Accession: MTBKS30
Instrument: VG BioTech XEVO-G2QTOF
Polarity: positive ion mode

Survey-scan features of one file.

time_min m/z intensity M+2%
4.44 690.232 5.0e2 -
4.44 149.132 4.1e2 -
4.45 393.187 4.2e2 -
4.45 852.295 3.6e2 -
4.45 691.222 3.5e2 -
4.45 372.205 4.3e2 -
4.45 609.160 3.7e2 -
4.45 689.226 3.5e2 -
4.46 265.180 5.2e2 -
4.46 177.054 3.8e2 -
4.46 605.256 3.9e2 -
4.46 595.158 3.5e2 -
4.46 689.239 8.9e2 -
4.47 535.108 8.4e2 -
4.47 207.065 5.4e2 -
4.47 834.293 4.8e2 -
4.47 110.020 4.3e2 -
4.47 692.241 3.7e2 -
4.47 604.256 6.8e2 -
4.47 583.214 4.6e2 -
4.47 609.169 3.7e2 -
4.47 689.253 5.4e2 -
4.48 583.223 4.8e2 -
4.48 605.264 3.6e2 -
4.48 706.216 6.0e2 -
4.48 650.240 5.7e2 -
4.49 369.119 5.3e2 -
4.49 834.267 7.1e2 -
4.49 637.160 4.5e2 -
4.49 706.233 4.0e2 -
4.50 186.958 4.1e2 -
4.50 535.098 3.7e2 -
4.50 678.251 8.6e2 -
4.50 638.258 5.4e2 -
4.51 625.166 5.7e2 -
4.51 660.251 9.2e2 -
4.51 1018.430 6.9e2 -
4.52 661.270 3.6e2 -
4.52 1018.390 6.6e2 -
4.52 661.256 4.5e2 -
4.52 372.217 5.0e2 -
4.52 639.262 3.8e2 -
4.52 410.166 1.0e3 -
4.52 138.099 5.8e2 -
4.52 741.408 8.9e2 -
4.52 632.204 4.9e2 -
4.53 660.261 5.5e2 -
4.53 193.162 4.1e2 -
4.53 393.189 6.7e2 -
4.53 417.267 6.4e2 -
4.53 651.226 4.6e2 -
4.53 130.965 4.3e2 -
4.53 369.121 4.1e2 -
4.53 107.086 3.6e2 -
4.53 163.148 7.7e2 -
4.53 411.166 6.5e2 -
4.53 121.100 4.5e2 -
4.53 135.081 7.6e2 -
4.53 673.215 7.1e2 -
4.53 777.283 4.0e2 -
4.54 595.321 7.6e2 -
4.54 527.191 7.2e2 -
4.54 410.175 4.7e2 -
4.54 411.157 3.9e2 -
4.54 211.170 1.0e3 -
4.54 225.593 5.1e2 -
4.54 757.191 3.7e2 -
4.54 631.210 3.6e2 -
4.54 135.118 3.5e2 -
4.54 672.227 7.6e2 -
4.54 509.184 6.9e2 -
4.54 629.151 6.2e2 -
4.54 651.214 5.7e2 -
4.54 607.154 4.1e2 -
4.54 595.311 6.7e2 -
4.54 777.249 4.4e2 -
4.54 646.266 6.2e2 -
4.54 643.175 4.6e2 -
4.54 207.137 4.3e2 -
4.55 1020.413 7.6e2 -
4.55 818.227 4.5e2 -
4.55 193.155 4.4e2 -
4.55 678.254 4.6e2 -
4.55 643.167 3.7e2 -
4.55 625.159 1.1e3 -
4.55 638.262 5.0e2 -
4.56 629.154 5.2e2 -
4.56 545.199 4.8e2 -
4.56 135.082 4.1e2 -
4.57 606.265 4.6e2 -
4.57 545.206 4.5e2 -
4.57 594.304 3.6e2 -
4.58 690.211 7.6e2 -
4.58 690.224 9.5e2 -
4.58 287.056 4.7e2 -
4.58 660.241 3.6e2 -
4.58 449.108 9.9e2 -
4.58 636.239 8.4e2 -
4.59 433.111 9.8e2 -
4.59 706.223 8.5e2 -
4.59 636.251 1.0e3 -
4.59 159.064 4.1e2 -
4.60 369.114 3.7e2 -
4.60 130.968 3.7e2 -
4.60 163.040 4.4e2 -
4.60 707.228 3.8e2 -
4.60 536.106 3.7e2 -
4.60 650.201 3.5e2 -
4.61 433.105 4.5e2 -
4.61 465.130 1.1e3 -
4.61 163.037 4.7e2 -
4.61 130.965 5.5e2 -
4.61 678.235 3.5e2 -
4.61 159.062 4.5e2 -
4.62 449.105 7.7e2 -
4.62 423.101 3.8e2 -
4.62 119.084 8.1e2 -
4.62 633.227 7.4e2 -
4.63 465.136 3.7e2 -
4.63 163.039 5.2e2 -
4.63 339.106 5.2e2 -
4.63 678.270 3.5e2 -
4.64 169.976 3.8e2 -
4.64 678.253 6.9e2 -
4.64 565.121 5.1e2 -
4.64 629.152 3.9e2 -
4.64 565.112 3.5e2 -
4.64 119.086 8.4e2 -
4.64 604.269 9.4e2 -
4.65 605.261 5.0e2 -
4.65 1017.366 4.7e2 -
4.65 110.020 3.8e2 -
4.65 588.264 4.8e2 -
4.65 651.221 4.5e2 -
4.65 505.205 4.0e2 -
4.65 423.108 8.1e2 -
4.65 1016.355 6.1e2 -
4.66 465.185 5.4e2 -
4.66 457.212 8.6e2 -
4.66 209.155 7.4e2 -
4.66 423.104 4.7e2 -
4.66 662.247 3.7e2 -
4.66 1293.474 3.5e2 -
4.66 636.219 4.9e2 -
4.66 606.262 4.2e2 -
4.67 631.210 8.0e2 -
4.67 644.256 5.2e2 -
4.67 635.238 7.0e2 -
4.67 463.124 1.1e3 -
4.67 450.111 1.1e3 -
4.68 590.279 5.0e2 -
4.68 535.224 4.4e2 -
4.68 635.211 7.3e2 -
4.68 1128.464 6.7e2 -
4.68 662.248 4.1e2 -
4.68 606.273 3.5e2 -
4.68 535.204 6.2e2 -
4.68 663.260 3.5e2 -
4.71 514.286 6.8e2 -
4.71 648.283 6.0e2 -
4.71 173.154 5.0e2 -
4.71 662.239 3.8e2 -
4.71 535.219 3.8e2 -
4.71 664.284 6.4e2 -
4.71 539.345 3.7e2 -
4.71 545.192 7.9e2 -
4.71 99.079 3.7e2 -
4.71 664.217 3.7e2 -
4.72 645.189 4.7e2 -
4.72 636.248 6.1e2 -
4.72 646.268 8.5e2 -
4.72 509.182 5.3e2 -
4.72 664.203 3.8e2 -
4.72 664.263 3.5e2 -
4.73 207.066 8.2e2 -
4.73 369.118 5.4e2 -
4.73 545.198 9.8e2 -
4.73 625.160 7.2e2 -
4.73 207.063 6.6e2 -
4.73 630.272 4.4e2 -
4.73 545.215 6.8e2 -
4.73 645.167 5.9e2 -
4.74 458.211 8.7e2 -
4.74 630.202 7.9e2 -
4.74 692.256 5.2e2 -
4.74 801.223 5.1e2 -
4.74 439.197 8.2e2 -
4.74 545.204 8.2e2 -
4.74 509.189 4.8e2 -
4.74 692.232 8.8e2 -
4.75 210.156 3.6e2 -
4.75 565.222 6.6e2 -
4.75 705.235 6.6e2 -
4.75 133.101 5.4e2 -
4.75 602.245 4.7e2 -
4.75 241.203 4.6e2 -
4.75 565.210 7.7e2 -
4.75 818.271 5.7e2 -
4.75 620.253 8.9e2 -
4.75 630.191 4.9e2 -
